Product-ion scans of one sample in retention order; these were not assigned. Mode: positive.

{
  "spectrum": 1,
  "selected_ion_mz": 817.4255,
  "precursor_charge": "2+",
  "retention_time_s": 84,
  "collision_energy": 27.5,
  "ms2": [[177.323, 49], [787.931, 27], [817.433, 762], [1595.902, 999], [1596.892, 205]]
}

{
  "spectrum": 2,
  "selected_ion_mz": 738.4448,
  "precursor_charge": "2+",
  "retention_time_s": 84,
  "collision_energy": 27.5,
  "ms2": [[111.044, 87], [113.060, 67], [131.071, 74], [133.086, 999], [137.060, 61], [155.071, 77], [177.113, 287], [239.150, 69], [283.176, 65], [1437.777, 67]]
}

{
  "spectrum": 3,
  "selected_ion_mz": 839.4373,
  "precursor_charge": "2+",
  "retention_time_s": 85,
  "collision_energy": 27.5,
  "ms2": [[182.214, 51], [839.445, 813], [1639.929, 999], [1640.916, 237]]
}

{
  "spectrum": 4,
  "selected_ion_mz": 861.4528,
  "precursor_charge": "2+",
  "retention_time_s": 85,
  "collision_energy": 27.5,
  "ms2": [[187.106, 52], [861.459, 824], [1683.956, 999], [1684.944, 245]]
}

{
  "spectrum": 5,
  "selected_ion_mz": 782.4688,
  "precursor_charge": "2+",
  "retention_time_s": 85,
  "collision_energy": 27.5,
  "ms2": [[131.071, 79], [133.086, 999], [155.071, 79], [175.097, 69], [177.113, 305], [239.151, 64], [283.177, 59], [327.202, 67], [1524.833, 236], [1525.830, 300]]
}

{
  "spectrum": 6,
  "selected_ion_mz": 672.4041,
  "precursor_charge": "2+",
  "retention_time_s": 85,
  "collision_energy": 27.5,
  "ms2": [[95.049, 72], [111.045, 96], [131.071, 85], [133.086, 999], [137.060, 72], [155.071, 83], [177.113, 272], [195.124, 77], [199.097, 75], [239.149, 68]]
}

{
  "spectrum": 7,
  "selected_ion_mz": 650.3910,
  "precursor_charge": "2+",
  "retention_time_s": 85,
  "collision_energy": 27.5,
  "ms2": [[95.049, 70], [111.045, 90], [113.060, 77], [131.071, 73], [133.086, 999], [137.060, 62], [155.071, 94], [177.113, 269], [199.097, 63], [239.150, 82]]
}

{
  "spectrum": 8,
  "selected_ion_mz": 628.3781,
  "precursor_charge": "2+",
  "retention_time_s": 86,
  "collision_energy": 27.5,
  "ms2": [[87.044, 228], [89.060, 999], [91.949, 83], [111.044, 65], [113.060, 84], [133.086, 646], [155.071, 91], [177.112, 193], [243.124, 70], [1217.623, 71]]
}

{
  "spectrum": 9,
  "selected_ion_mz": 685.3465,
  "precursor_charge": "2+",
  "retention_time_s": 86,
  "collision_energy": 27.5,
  "ms2": [[133.086, 83], [147.973, 55], [685.354, 277], [1331.744, 999], [1332.746, 97]]
}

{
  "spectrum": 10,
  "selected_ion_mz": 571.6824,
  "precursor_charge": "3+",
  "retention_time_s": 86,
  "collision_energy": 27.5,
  "ms2": [[132.716, 611], [133.087, 907], [218.290, 644], [218.796, 696], [223.642, 767], [247.927, 693], [370.836, 859], [555.527, 926], [979.218, 999], [1293.663, 969]]
}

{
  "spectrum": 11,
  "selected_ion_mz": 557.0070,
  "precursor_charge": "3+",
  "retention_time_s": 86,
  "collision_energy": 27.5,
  "ms2": [[130.381, 369], [164.019, 447], [178.792, 521], [198.795, 525], [202.239, 583], [227.850, 510], [269.948, 670], [299.851, 623], [802.448, 999], [1079.365, 750]]
}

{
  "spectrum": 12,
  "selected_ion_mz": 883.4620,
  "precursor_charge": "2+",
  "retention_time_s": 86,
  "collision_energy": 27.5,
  "ms2": [[133.085, 28], [192.000, 44], [853.983, 22], [854.488, 23], [883.472, 987], [1727.981, 999], [1728.971, 210]]
}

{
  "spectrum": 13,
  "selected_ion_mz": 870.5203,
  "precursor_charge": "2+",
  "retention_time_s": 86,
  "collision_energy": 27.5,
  "ms2": [[131.071, 83], [133.086, 999], [137.060, 64], [155.071, 61], [177.113, 268], [331.180, 58], [1699.928, 82], [1700.936, 639], [1701.941, 547], [1702.931, 82]]
}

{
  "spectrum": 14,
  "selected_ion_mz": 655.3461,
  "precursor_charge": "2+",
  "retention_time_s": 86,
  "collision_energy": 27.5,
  "ms2": [[91.953, 12], [99.044, 9], [111.045, 16], [113.060, 9], [133.086, 117], [155.071, 9], [177.112, 28], [655.353, 999], [963.524, 9], [1287.720, 39]]
}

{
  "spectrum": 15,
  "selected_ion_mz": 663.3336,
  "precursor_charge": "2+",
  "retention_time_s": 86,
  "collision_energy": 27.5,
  "ms2": [[91.950, 56], [113.060, 22], [133.086, 216], [143.081, 54], [155.071, 22], [177.112, 48], [663.341, 212], [1287.717, 999], [1288.714, 119]]
}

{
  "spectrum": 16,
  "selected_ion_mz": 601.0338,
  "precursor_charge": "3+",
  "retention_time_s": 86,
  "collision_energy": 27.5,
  "ms2": [[133.086, 999], [177.112, 346], [261.293, 273], [274.258, 285], [494.537, 299], [588.232, 311], [623.931, 353], [845.609, 345], [1281.039, 380], [1296.046, 411]]
}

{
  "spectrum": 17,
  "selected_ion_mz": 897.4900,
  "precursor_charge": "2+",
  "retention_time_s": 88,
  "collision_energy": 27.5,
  "ms2": [[133.086, 29], [439.995, 26], [458.774, 29], [497.617, 33], [554.812, 29], [897.499, 999], [1086.638, 33], [1536.494, 42], [1726.950, 39], [1771.984, 50]]
}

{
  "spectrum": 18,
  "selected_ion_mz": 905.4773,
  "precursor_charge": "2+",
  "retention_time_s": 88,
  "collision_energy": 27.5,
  "ms2": [[133.086, 54], [189.226, 31], [196.891, 38], [302.965, 41], [315.243, 39], [318.256, 43], [691.183, 53], [905.486, 999], [1772.013, 947], [1773.015, 200]]
}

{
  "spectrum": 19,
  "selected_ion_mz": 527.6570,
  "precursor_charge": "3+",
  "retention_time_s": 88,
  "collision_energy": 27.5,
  "ms2": [[142.182, 524], [154.905, 545], [244.333, 691], [259.720, 699], [379.501, 740], [385.907, 760], [430.070, 777], [678.298, 933], [825.344, 925], [956.672, 999]]
}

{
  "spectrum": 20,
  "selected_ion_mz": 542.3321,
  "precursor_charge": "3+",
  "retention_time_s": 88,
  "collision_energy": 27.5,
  "ms2": [[150.757, 565], [194.881, 578], [204.912, 812], [218.550, 532], [245.239, 685], [271.809, 716], [484.510, 775], [536.352, 754], [866.604, 999], [1069.853, 982]]
}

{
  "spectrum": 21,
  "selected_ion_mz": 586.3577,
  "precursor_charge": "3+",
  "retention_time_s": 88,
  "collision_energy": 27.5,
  "ms2": [[133.086, 999], [177.112, 388], [268.579, 368], [341.108, 452], [362.642, 426], [388.925, 455], [444.459, 451], [714.289, 510], [760.427, 542], [1118.973, 508]]
}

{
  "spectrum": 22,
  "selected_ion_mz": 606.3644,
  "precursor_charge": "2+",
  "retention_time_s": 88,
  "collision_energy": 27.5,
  "ms2": [[87.045, 314], [89.060, 999], [91.951, 569], [133.086, 569], [177.112, 224], [188.995, 199], [200.041, 183], [284.825, 174], [355.810, 189], [533.523, 192]]
}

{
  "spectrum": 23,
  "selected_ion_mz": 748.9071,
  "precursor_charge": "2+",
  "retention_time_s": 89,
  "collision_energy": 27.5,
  "ms2": [[133.086, 999], [365.158, 198], [409.184, 249], [453.209, 208], [497.235, 253], [1171.589, 243], [1215.609, 289], [1259.659, 230], [1303.670, 295], [1347.687, 299]]
}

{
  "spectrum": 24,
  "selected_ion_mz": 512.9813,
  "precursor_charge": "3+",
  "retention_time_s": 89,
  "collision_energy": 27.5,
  "ms2": [[113.135, 104], [166.562, 112], [184.074, 999], [185.077, 130], [230.286, 102], [243.779, 126], [423.235, 144], [493.079, 122], [495.327, 128], [1206.494, 119]]
}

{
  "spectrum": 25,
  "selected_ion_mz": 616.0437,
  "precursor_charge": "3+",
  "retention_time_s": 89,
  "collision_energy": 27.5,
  "ms2": [[133.086, 999], [152.716, 275], [158.791, 306], [177.113, 391], [299.620, 400], [540.862, 465], [646.192, 589], [701.972, 448]]
}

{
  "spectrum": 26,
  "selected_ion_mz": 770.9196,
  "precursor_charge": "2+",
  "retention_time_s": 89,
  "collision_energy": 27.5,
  "ms2": [[133.086, 999], [177.113, 242], [409.183, 186], [497.237, 230], [541.263, 324], [585.288, 263], [1215.621, 247], [1259.641, 331], [1303.696, 264], [1347.700, 378]]
}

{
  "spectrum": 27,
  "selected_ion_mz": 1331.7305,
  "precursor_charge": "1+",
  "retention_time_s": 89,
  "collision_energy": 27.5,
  "ms2": [[91.949, 216], [91.955, 160], [147.972, 63], [201.816, 55], [1079.565, 66], [1302.539, 74], [1331.741, 999]]
}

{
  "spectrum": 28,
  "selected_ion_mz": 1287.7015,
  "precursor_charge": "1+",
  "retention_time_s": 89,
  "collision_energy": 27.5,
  "ms2": [[91.951, 363], [281.883, 64], [539.229, 55], [1287.718, 999]]
}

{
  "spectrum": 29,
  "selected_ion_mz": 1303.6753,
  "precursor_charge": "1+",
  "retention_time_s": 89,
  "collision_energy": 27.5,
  "ms2": [[91.948, 121], [91.954, 220], [304.211, 79], [1172.662, 91], [1303.692, 999]]
}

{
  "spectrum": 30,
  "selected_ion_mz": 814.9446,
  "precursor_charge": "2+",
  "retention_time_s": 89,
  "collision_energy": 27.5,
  "ms2": [[133.086, 999], [321.130, 221], [497.239, 320], [541.262, 295], [585.290, 329], [1347.716, 435], [1391.757, 326], [1435.750, 367], [1481.545, 221], [1495.676, 230]]
}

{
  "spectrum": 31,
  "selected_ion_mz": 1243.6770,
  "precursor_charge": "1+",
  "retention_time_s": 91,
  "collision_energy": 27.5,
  "ms2": [[91.951, 630], [127.090, 166], [154.028, 137], [621.016, 168], [947.452, 163], [1102.573, 191], [1133.277, 196], [1243.681, 999]]
}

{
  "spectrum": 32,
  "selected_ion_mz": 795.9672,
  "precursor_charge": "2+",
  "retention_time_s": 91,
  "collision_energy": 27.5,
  "ms2": [[133.086, 590], [177.113, 192], [399.778, 96], [480.556, 109], [499.795, 102], [601.122, 115], [954.190, 110], [1551.883, 492], [1552.870, 999], [1553.860, 212]]
}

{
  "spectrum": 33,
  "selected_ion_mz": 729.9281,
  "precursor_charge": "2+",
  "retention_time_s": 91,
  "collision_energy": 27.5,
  "ms2": [[111.045, 107], [113.060, 102], [133.086, 999], [155.071, 82], [175.098, 71], [177.113, 247], [199.098, 75], [283.176, 73], [1419.797, 278], [1420.797, 376]]
}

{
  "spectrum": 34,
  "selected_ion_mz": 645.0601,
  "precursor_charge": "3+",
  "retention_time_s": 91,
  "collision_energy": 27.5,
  "ms2": [[133.086, 999], [160.339, 553], [194.565, 506], [305.886, 590], [307.663, 626], [310.673, 528], [385.513, 586], [607.502, 671], [743.932, 650], [1432.665, 759]]
}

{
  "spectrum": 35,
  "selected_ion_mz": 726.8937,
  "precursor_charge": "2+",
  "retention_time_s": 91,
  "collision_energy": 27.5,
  "ms2": [[133.086, 999], [143.344, 306], [264.419, 307], [370.071, 331], [497.236, 406], [541.265, 301], [1080.974, 373], [1100.092, 324], [1215.632, 569], [1320.505, 366]]
}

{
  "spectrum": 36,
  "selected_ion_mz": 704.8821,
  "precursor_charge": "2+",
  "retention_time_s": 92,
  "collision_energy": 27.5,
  "ms2": [[107.195, 456], [133.087, 999], [177.113, 682], [256.280, 472], [278.396, 505], [279.529, 491], [396.468, 513], [832.084, 528], [1057.938, 616], [1231.932, 558]]
}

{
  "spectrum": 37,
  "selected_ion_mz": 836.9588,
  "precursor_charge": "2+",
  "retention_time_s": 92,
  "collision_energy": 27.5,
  "ms2": [[133.086, 999], [184.733, 345], [269.298, 352], [303.295, 380], [345.814, 429], [371.875, 432], [372.863, 450], [397.242, 452], [644.335, 465], [1537.752, 576]]
}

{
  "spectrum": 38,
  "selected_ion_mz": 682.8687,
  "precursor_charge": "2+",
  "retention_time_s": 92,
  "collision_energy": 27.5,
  "ms2": [[114.073, 267], [121.589, 298], [133.087, 999], [167.365, 303], [228.972, 317], [300.302, 282], [393.518, 359], [675.432, 380], [1014.501, 324], [1171.605, 317]]
}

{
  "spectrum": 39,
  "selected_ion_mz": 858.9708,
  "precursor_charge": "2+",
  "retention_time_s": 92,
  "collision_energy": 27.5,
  "ms2": [[130.272, 385], [133.086, 999], [138.976, 336], [151.927, 471], [152.524, 366], [170.030, 420], [243.745, 526], [324.201, 570], [337.915, 615], [751.729, 633]]
}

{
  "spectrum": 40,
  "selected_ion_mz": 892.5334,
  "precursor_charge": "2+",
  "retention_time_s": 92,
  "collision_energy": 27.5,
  "ms2": [[133.086, 999], [146.073, 153], [151.522, 167], [161.377, 194], [168.802, 178], [503.205, 231], [560.885, 244], [768.167, 279], [998.347, 380]]
}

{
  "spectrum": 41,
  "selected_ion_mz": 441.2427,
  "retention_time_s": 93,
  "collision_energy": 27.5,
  "ms2": [[91.949, 143], [144.080, 43], [158.108, 43], [219.175, 374], [220.180, 152], [221.112, 99], [221.182, 100], [222.115, 129], [223.106, 198], [441.245, 999]]
}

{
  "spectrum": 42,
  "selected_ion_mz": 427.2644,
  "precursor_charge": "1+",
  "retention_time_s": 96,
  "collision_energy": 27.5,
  "ms2": [[427.148, 6], [427.268, 999]]
}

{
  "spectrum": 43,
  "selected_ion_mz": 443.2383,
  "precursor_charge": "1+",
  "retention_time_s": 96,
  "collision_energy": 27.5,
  "ms2": [[91.950, 119], [202.763, 64], [383.082, 65], [385.010, 63], [437.929, 77], [443.242, 999]]
}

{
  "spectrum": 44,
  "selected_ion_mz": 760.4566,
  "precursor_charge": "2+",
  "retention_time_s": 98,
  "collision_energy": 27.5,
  "ms2": [[111.045, 143], [131.070, 107], [133.086, 999], [177.113, 236], [191.767, 104], [246.075, 100], [250.509, 105], [283.934, 114], [425.768, 122], [439.119, 120]]
}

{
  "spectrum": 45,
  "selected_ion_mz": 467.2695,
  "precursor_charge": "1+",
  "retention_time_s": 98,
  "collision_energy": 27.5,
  "ms2": [[51.917, 18], [51.919, 45], [124.016, 11], [184.117, 14], [221.111, 22], [287.002, 13], [336.199, 14], [419.205, 13], [467.274, 999]]
}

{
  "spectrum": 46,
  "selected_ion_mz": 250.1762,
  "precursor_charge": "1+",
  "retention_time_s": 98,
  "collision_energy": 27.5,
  "ms2": [[91.949, 7], [91.954, 7], [209.056, 27], [250.179, 999]]
}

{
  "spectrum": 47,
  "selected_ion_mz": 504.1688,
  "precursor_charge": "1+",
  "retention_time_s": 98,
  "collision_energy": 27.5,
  "ms2": [[125.016, 76], [146.060, 724], [175.087, 48], [179.063, 52], [203.119, 90], [238.101, 71], [267.081, 999], [267.109, 50], [298.123, 54], [504.175, 113]]
}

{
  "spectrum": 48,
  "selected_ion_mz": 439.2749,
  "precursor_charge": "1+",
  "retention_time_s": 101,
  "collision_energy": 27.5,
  "ms2": [[219.175, 999], [221.111, 738], [439.277, 52]]
}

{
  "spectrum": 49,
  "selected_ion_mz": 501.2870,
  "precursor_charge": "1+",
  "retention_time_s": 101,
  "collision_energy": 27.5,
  "ms2": [[122.072, 99], [124.087, 49], [139.099, 113], [144.048, 46], [160.164, 42], [167.093, 80], [219.175, 772], [265.114, 150], [283.123, 449], [501.292, 999]]
}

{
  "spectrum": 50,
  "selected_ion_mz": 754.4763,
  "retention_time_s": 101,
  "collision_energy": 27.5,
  "ms2": [[87.044, 138], [89.060, 364], [91.953, 356], [133.086, 266], [224.786, 123], [422.218, 119], [577.615, 134], [586.975, 127], [746.276, 145], [754.478, 999]]
}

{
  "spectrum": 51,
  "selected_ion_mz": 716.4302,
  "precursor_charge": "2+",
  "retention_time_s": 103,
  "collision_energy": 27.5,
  "ms2": [[114.328, 198], [116.587, 167], [133.087, 999], [470.268, 224], [644.324, 218]]
}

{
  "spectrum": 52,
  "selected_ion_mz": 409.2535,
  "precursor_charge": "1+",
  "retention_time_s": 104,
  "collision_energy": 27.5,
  "ms2": [[91.948, 7], [91.954, 8], [409.258, 999]]
}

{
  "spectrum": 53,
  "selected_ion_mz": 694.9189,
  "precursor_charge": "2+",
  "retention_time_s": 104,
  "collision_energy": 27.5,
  "ms2": [[112.282, 256], [133.086, 999], [155.807, 250], [177.113, 369], [293.221, 255], [379.922, 274], [553.191, 280], [606.141, 258], [787.632, 317], [1025.098, 296]]
}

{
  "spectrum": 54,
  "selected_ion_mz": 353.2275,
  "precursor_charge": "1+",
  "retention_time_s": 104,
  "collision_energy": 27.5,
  "ms2": [[51.037, 13], [91.951, 29], [140.165, 18], [176.011, 17], [256.270, 20], [353.231, 999]]
}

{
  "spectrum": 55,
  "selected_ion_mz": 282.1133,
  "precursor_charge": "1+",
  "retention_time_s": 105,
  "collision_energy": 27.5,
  "ms2": [[91.951, 30], [118.013, 101], [119.016, 54], [150.038, 180], [150.048, 24], [151.042, 94], [158.955, 23], [159.929, 21], [162.984, 21], [282.116, 999]]
}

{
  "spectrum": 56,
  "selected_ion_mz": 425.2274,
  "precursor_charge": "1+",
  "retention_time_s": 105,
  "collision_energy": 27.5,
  "ms2": [[50.007, 112], [91.948, 152], [91.953, 483], [245.199, 196], [425.229, 999]]
}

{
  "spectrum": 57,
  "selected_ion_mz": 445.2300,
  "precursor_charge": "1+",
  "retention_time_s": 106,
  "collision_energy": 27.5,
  "ms2": [[67.029, 38], [91.949, 49], [108.055, 36], [116.876, 38], [278.718, 36], [326.676, 38], [377.054, 43], [391.248, 56], [409.257, 999], [445.231, 156]]
}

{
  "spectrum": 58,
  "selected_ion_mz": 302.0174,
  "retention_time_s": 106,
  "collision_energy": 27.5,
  "ms2": [[91.953, 115], [112.100, 306], [149.107, 97], [208.000, 100], [227.119, 999], [263.216, 100], [270.124, 815]]
}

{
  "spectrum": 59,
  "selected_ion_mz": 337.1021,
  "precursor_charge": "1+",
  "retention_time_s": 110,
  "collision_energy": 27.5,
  "ms2": [[89.976, 103], [91.950, 195], [172.105, 121], [337.106, 999]]
}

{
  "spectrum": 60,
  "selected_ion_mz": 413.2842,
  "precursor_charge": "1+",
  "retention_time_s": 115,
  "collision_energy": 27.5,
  "ms2": [[61.976, 10], [75.065, 10], [83.020, 10], [91.949, 17], [119.097, 10], [119.138, 11], [176.851, 11], [183.942, 10], [289.962, 13], [413.289, 999]]
}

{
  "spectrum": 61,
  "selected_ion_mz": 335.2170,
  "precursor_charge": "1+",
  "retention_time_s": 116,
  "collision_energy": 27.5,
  "ms2": [[91.949, 8], [91.954, 7], [121.059, 6], [294.724, 6], [335.220, 999]]
}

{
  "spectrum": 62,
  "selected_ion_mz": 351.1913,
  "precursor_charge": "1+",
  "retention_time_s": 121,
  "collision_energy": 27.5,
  "ms2": [[56.936, 625], [91.950, 999], [102.948, 638], [134.060, 660], [176.067, 745], [178.172, 694]]
}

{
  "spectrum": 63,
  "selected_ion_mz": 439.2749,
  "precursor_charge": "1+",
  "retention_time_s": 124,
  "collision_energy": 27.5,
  "ms2": [[219.175, 999], [221.111, 309], [439.279, 113]]
}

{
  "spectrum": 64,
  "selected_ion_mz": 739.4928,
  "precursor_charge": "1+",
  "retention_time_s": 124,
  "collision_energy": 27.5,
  "ms2": [[87.044, 110], [89.060, 381], [91.951, 355], [133.086, 169], [185.925, 109], [353.230, 126], [445.178, 106], [629.934, 100], [739.499, 999]]
}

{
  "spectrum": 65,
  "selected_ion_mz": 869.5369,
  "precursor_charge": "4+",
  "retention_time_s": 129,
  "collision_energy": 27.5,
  "ms2": [[307.266, 760], [1006.007, 743], [1207.645, 810], [1502.127, 901], [1502.501, 999], [2021.086, 780], [2119.554, 912], [3029.463, 959], [3357.920, 931], [3410.233, 848]]
}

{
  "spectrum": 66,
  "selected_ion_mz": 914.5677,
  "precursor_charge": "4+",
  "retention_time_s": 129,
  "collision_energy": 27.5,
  "ms2": [[254.817, 341], [302.027, 332], [307.265, 401], [309.281, 999], [419.770, 402], [1192.842, 496], [1770.361, 509], [3435.288, 720]]
}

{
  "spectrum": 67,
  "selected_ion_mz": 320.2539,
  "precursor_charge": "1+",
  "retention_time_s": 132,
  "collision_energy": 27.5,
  "ms2": [[60.888, 20], [91.951, 41], [320.257, 999]]
}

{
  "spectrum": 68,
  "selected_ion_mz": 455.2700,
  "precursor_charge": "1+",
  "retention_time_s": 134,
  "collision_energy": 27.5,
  "ms2": [[120.081, 233], [219.175, 999], [237.106, 184], [455.274, 88]]
}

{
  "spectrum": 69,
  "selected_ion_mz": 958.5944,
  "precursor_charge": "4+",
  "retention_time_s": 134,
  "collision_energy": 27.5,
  "ms2": [[283.178, 370], [309.281, 999], [310.282, 349], [425.045, 332], [509.396, 356], [642.447, 311], [1594.185, 523], [1678.518, 381], [2935.370, 454], [2955.034, 461]]
}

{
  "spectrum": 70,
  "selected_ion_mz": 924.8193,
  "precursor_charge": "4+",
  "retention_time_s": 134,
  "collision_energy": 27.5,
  "ms2": [[295.610, 665], [309.281, 999], [628.285, 870], [725.573, 782], [905.608, 847], [1577.566, 990]]
}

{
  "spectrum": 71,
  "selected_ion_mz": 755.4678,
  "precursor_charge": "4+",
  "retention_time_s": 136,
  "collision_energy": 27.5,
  "ms2": [[262.464, 40], [307.266, 65], [462.112, 54], [736.331, 59], [755.474, 999], [813.525, 72], [1113.447, 67], [1261.737, 61], [2626.415, 71]]
}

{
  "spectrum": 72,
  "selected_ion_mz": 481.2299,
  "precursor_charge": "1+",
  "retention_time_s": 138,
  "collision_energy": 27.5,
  "ms2": [[91.950, 228], [146.983, 458], [184.074, 162], [190.183, 109], [209.089, 90], [335.259, 111], [411.499, 86], [481.234, 999]]
}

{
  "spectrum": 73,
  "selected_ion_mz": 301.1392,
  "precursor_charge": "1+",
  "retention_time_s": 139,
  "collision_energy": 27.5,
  "ms2": [[71.912, 110], [82.949, 123], [91.949, 240], [91.954, 148], [109.867, 110], [282.699, 122], [301.143, 999]]
}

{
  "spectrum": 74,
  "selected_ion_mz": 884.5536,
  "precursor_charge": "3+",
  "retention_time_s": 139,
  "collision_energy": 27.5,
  "ms2": [[281.248, 454], [307.266, 479], [309.280, 999], [459.644, 278], [462.686, 280], [644.247, 303], [798.653, 310], [1121.975, 430], [1945.475, 357], [2079.380, 419]]
}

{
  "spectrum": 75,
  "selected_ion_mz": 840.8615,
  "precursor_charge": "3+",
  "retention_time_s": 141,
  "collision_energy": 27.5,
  "ms2": [[177.112, 420], [209.582, 145], [239.151, 159], [281.251, 175], [300.306, 159], [307.265, 265], [309.280, 999], [341.126, 182], [422.583, 164], [503.324, 155]]
}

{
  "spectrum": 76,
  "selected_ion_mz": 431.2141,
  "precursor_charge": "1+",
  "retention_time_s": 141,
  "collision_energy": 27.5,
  "ms2": [[91.949, 133], [91.954, 115], [146.982, 582], [285.243, 439], [325.790, 93], [431.218, 999]]
}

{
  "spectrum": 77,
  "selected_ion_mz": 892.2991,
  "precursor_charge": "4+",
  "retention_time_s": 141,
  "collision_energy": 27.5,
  "ms2": [[300.755, 307], [309.280, 999], [327.202, 573], [421.935, 406], [457.233, 419], [473.895, 339], [509.333, 806], [1782.174, 530], [2194.203, 518], [3059.834, 490]]
}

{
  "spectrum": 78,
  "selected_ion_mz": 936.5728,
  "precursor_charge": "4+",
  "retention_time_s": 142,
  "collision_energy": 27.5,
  "ms2": [[309.280, 999], [415.382, 362], [516.311, 493], [774.162, 358], [1062.377, 388], [1192.617, 380], [1323.474, 393]]
}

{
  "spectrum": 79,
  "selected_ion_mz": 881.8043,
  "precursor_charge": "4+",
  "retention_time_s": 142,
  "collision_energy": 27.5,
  "ms2": [[309.279, 999], [310.726, 306], [370.330, 251], [504.308, 270], [943.599, 265], [958.938, 300], [1107.531, 262], [2082.870, 347], [2551.080, 319], [2764.796, 350]]
}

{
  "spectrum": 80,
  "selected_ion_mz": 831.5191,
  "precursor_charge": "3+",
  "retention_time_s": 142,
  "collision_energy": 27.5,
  "ms2": [[177.112, 679], [279.449, 401], [281.249, 762], [309.280, 999], [502.702, 487], [511.468, 515], [1989.388, 617], [2016.346, 656]]
}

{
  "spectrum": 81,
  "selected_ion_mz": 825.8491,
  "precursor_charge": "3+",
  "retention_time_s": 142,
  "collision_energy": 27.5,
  "ms2": [[177.112, 999], [181.355, 346], [281.248, 615], [307.264, 756], [309.279, 859], [310.285, 618], [326.884, 395], [633.335, 533], [2257.351, 650]]
}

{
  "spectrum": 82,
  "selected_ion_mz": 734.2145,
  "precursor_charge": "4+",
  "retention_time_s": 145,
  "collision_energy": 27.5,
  "ms2": [[309.280, 999], [566.324, 468], [584.805, 470], [870.486, 440], [1296.556, 459], [1968.867, 439], [1971.836, 495], [2134.438, 476], [2450.470, 533], [2626.530, 463]]
}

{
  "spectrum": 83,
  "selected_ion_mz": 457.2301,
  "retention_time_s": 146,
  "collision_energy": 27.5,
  "ms2": [[91.953, 254], [146.982, 579], [311.259, 288], [396.888, 92], [457.234, 999]]
}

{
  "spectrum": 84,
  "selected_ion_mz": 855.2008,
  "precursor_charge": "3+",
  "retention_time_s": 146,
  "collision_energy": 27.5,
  "ms2": [[177.113, 679], [307.265, 584], [309.279, 999], [327.205, 241], [358.449, 202], [1048.724, 233], [1069.920, 222], [1733.990, 195], [1851.557, 241], [2396.587, 253]]
}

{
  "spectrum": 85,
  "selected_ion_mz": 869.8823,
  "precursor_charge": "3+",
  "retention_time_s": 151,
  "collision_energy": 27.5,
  "ms2": [[195.123, 185], [239.150, 169], [283.176, 230], [307.264, 500], [309.279, 999], [310.285, 191], [371.231, 166], [415.255, 165], [1959.357, 172], [2114.547, 176]]
}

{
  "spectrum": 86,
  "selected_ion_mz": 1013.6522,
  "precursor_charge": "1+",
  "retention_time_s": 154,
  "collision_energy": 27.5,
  "ms2": [[86.097, 48], [89.060, 29], [91.950, 28], [104.107, 628], [184.074, 999], [476.315, 69], [494.326, 245], [502.331, 52], [520.342, 188]]
}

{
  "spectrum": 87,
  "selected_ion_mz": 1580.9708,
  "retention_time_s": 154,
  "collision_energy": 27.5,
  "ms2": [[146.982, 91], [184.075, 40], [208.497, 29], [359.257, 33], [407.038, 30], [483.250, 999], [483.318, 71], [495.143, 38], [542.323, 687], [703.577, 37]]
}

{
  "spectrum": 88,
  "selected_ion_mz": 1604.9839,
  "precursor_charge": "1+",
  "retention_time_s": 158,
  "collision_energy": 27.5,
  "ms2": [[146.982, 77], [337.276, 33], [483.250, 999], [484.254, 269], [507.250, 526], [508.254, 161], [542.324, 599], [543.328, 217], [566.323, 229], [567.329, 86]]
}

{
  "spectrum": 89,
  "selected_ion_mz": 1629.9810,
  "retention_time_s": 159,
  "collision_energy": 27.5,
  "ms2": [[146.982, 107], [483.247, 467], [507.249, 999], [508.253, 437], [542.322, 478], [566.325, 513], [567.326, 187], [650.536, 104], [1220.229, 124], [1541.164, 136]]
}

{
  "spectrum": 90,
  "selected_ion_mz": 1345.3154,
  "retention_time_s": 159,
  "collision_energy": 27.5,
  "ms2": [[104.107, 999], [137.879, 44], [146.982, 60], [264.726, 45], [483.250, 464], [507.249, 395], [542.324, 301], [549.595, 53], [566.324, 165], [1302.083, 48]]
}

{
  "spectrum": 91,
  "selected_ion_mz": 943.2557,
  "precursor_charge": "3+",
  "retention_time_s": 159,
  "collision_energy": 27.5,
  "ms2": [[307.264, 412], [309.278, 999], [595.413, 164], [826.930, 187], [1240.218, 236], [1258.685, 187], [1486.602, 178], [1972.929, 196], [2504.570, 209], [2695.953, 256]]
}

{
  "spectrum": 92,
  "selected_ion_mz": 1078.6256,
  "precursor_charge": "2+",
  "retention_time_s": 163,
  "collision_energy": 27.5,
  "ms2": [[184.074, 999], [483.250, 609], [484.252, 326], [499.223, 752], [500.226, 469], [520.342, 631], [542.322, 308], [558.295, 552], [559.300, 619], [574.261, 750]]
}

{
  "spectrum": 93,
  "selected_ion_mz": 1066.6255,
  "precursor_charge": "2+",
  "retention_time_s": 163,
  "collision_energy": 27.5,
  "ms2": [[184.074, 999], [185.078, 94], [502.331, 157], [520.341, 540], [521.344, 202], [522.348, 62], [545.345, 78], [546.348, 87], [574.260, 246], [677.363, 101]]
}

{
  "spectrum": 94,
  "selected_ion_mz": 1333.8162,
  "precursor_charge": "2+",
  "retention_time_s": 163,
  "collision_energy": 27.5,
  "ms2": [[483.250, 999], [484.253, 163], [507.249, 250], [508.254, 46], [534.359, 35], [542.324, 958], [543.325, 168], [566.323, 238], [567.331, 58], [1061.667, 39]]
}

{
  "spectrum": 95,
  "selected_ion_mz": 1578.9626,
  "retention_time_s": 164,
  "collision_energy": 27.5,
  "ms2": [[127.732, 823], [139.265, 800], [156.033, 775], [184.073, 999], [216.782, 976], [223.332, 999]]
}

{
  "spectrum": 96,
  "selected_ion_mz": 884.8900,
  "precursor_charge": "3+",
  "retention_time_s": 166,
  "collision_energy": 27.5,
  "ms2": [[195.123, 50], [239.149, 65], [283.176, 79], [307.264, 73], [309.280, 999], [310.282, 146], [327.204, 84], [331.177, 54], [371.228, 49], [2630.382, 46]]
}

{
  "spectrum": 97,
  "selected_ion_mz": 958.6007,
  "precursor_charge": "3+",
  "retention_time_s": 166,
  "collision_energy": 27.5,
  "ms2": [[239.151, 57], [283.175, 59], [309.279, 999], [310.283, 173], [327.202, 61], [371.231, 73], [375.202, 50], [814.236, 52], [1469.464, 50], [1815.244, 54]]
}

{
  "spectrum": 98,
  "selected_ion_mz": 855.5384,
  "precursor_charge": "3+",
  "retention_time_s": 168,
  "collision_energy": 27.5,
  "ms2": [[177.113, 269], [239.150, 71], [283.177, 79], [283.265, 60], [309.280, 999], [310.283, 172], [327.204, 85], [371.229, 55], [415.257, 40], [2295.265, 39]]
}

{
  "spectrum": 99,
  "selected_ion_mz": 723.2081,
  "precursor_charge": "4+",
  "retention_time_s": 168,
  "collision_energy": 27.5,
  "ms2": [[239.149, 85], [283.176, 86], [283.264, 129], [309.280, 999], [310.283, 129], [1178.297, 72], [1497.741, 68], [1531.974, 73], [1725.377, 73], [2116.572, 74]]
}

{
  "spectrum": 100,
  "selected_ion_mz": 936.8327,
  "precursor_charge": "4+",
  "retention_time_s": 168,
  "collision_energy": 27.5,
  "ms2": [[262.319, 65], [283.175, 96], [283.265, 107], [307.265, 133], [309.279, 999], [310.283, 205], [327.202, 111], [486.877, 74], [1148.737, 97]]
}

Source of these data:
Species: Mus musculus
Acquired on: Thermo Q Exactive Orbitrap
Material: blood plasma
Medium: high-fat diet
Treatment: vehicle
Run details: sample source: Plasma; diet: HFD
Data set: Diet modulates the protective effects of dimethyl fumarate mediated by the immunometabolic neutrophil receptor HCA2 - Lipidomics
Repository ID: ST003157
